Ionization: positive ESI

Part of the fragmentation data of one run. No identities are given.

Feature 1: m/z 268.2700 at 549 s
84.084:44 86.100:928 87.103:57 140.111:41 142.126:39 156.144:28 170.160:37 268.271:999

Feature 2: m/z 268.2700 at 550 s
69.071:31 84.084:42 86.100:915 87.100:73 142.128:60 156.143:44 268.269:999

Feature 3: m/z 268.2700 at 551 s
69.073:29 84.083:82 86.100:944 87.103:33 95.090:32 112.078:53 140.113:50 142.130:45 155.092:36 268.270:999

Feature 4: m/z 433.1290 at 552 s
252.961:131 291.974:129 292.981:529 293.986:193 305.990:323 350.088:108 376.068:999 377.070:176 378.066:121 392.100:153

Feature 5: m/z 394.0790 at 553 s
220.990:209 251.954:229 252.961:309 291.974:191 292.982:999 293.986:373 305.991:529 320.006:135 376.068:938 377.071:168

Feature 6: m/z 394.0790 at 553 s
209.115:138 220.990:221 251.954:175 252.962:295 291.976:208 292.981:904 293.986:274 305.989:543 376.068:999 377.070:157

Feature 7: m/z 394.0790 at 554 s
220.989:167 251.955:221 252.961:247 291.974:224 292.981:999 293.987:319 294.980:196 305.989:496 376.068:974 377.073:151

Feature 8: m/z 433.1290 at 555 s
252.960:105 291.975:139 292.981:514 293.984:176 305.990:265 350.087:104 376.069:999 377.076:142 378.069:115 392.100:143

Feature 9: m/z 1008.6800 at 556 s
86.100:442 199.186:638 201.128:349 227.182:717 229.124:353 310.208:491 328.217:581 342.213:999 441.303:556 455.301:530

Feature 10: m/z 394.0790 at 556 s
169.978:136 220.990:144 251.954:130 252.959:298 291.974:242 292.981:999 293.985:273 294.982:149 305.991:398 376.069:913

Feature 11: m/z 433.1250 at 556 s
252.958:167 291.970:175 292.982:557 293.988:189 305.987:262 350.088:128 376.068:999 377.072:190 378.065:138 392.100:194

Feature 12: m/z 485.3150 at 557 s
374.086:327 375.088:154 376.096:143 382.042:195 443.149:999 444.152:184 445.143:135 467.148:945 468.151:229 469.144:139
